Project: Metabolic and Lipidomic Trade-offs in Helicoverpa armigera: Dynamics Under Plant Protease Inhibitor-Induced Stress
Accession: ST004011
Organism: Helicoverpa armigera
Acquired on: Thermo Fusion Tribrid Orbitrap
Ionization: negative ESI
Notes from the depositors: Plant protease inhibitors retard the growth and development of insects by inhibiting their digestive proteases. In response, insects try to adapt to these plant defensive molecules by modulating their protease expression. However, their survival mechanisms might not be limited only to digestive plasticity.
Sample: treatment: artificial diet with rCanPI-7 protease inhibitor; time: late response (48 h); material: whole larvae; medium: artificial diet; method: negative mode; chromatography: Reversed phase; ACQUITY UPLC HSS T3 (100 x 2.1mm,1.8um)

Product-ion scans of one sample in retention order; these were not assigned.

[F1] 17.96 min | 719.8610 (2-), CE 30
112.9855 100
173.4872 85
180.9732 21
238.9320 29
248.9603 71
306.9192 49
316.9473 52
374.9068 23
384.9361 20
442.8941 21

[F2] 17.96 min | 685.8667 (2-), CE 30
112.9855 100
173.4848 80
173.4942 22
180.9731 29
238.9314 58
248.9604 73
306.9193 49
316.9477 39
374.9064 32
384.9352 21

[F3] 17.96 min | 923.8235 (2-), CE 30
89.1377 10
112.6835 10
112.9853 36
114.3086 9
173.4900 100
248.9608 29
316.9476 17
747.3569 10
771.1660 10
908.2729 10

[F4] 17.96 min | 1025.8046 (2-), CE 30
112.9856 88
148.8120 50
148.8204 57
148.8288 98
148.8382 100
148.8463 73
148.8547 65
173.4897 87
248.9611 70
316.9494 47

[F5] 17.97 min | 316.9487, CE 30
112.9851 100

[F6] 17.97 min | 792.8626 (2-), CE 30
112.9855 37
173.4897 5
180.9730 19
248.9606 100
316.9480 73
384.9354 26
452.9225 8
520.9112 3
588.9002 1

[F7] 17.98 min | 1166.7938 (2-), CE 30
112.9854 81
173.4814 30
173.4904 100
180.9723 19
248.9606 58
316.9477 33
407.4659 21
490.3006 20
1579.6537 19
1832.8687 22

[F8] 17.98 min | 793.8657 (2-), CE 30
112.9856 69
173.4899 24
180.9732 25
248.9606 100
249.9640 34
316.9481 63
317.9508 29
384.9348 25
385.9401 12
452.9237 11

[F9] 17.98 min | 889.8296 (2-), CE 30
112.9852 89
128.8998 33
173.4849 69
248.9606 100
269.8517 31
316.9473 54
409.7263 51
932.6218 33
993.8143 31
1364.8890 33

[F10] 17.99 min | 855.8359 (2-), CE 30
112.9857 56
173.4882 100
180.9730 13
248.9603 43
306.9197 15
316.9461 15
374.9077 16
379.5331 16
1299.0117 15
1442.1774 13

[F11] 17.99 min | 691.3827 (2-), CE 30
112.9855 91
173.4816 4
173.4911 12
180.9730 30
248.9606 100
249.9639 4
316.9478 62
384.9351 23
452.9233 13
520.9106 4

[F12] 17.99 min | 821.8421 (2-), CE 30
112.9853 100
148.8263 51
148.8359 79
148.8450 45
173.4894 64
180.9732 40
248.9604 77
306.9192 53
316.9482 48
374.9070 41

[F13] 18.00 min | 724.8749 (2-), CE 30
112.9855 42
173.4858 3
180.9730 29
248.9605 100
316.9479 59
384.9355 14
452.9229 4
520.9112 1

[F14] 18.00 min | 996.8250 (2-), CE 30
112.9854 77
173.4858 61
180.9729 27
248.9606 100
316.9478 100
384.9348 51
452.9230 31
520.9116 21
554.6530 9
1523.0569 9

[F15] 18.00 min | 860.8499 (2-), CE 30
112.9855 46
173.4901 13
180.9731 24
248.9605 100
316.9478 96
384.9356 35
406.4632 2
452.9236 20
520.9131 8
588.8984 3

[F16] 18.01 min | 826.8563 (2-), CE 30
112.9855 81
173.4850 47
180.9731 34
248.9606 100
279.2328 38
316.9478 75
384.9352 33
452.9234 31
520.9107 12
588.9004 11

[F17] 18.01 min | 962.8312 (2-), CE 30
112.9854 100
173.4828 26
173.4920 38
180.9728 31
248.9606 86
316.9478 57
384.9360 38
407.6460 14
520.9089 22
546.5311 15

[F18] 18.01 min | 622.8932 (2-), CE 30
112.9855 94
173.4912 7
180.9730 38
248.9606 100
316.9479 55
350.8430 5
384.9353 20
408.0908 3
418.8300 6
452.9223 6

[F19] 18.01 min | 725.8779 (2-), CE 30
112.9855 57
173.4868 14
180.9729 27
181.9760 6
248.9606 100
249.9638 37
316.9480 52
317.9507 29
384.9357 17
385.9394 10

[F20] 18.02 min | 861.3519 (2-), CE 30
112.9855 45
173.4830 8
173.4926 9
180.9729 21
248.9606 100
316.9479 88
384.9355 34
452.9232 13
520.9101 7
588.8964 4

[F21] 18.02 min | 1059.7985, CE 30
112.9856 100
180.9730 44
205.8253 33
248.9613 78
354.3045 33
620.5613 36
627.8564 38

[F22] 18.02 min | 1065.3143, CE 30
112.9855 100
180.9735 21
244.1412 8
248.9607 90
316.9480 70
384.9345 29
452.9253 12
461.0360 7
534.6511 8
924.3084 7
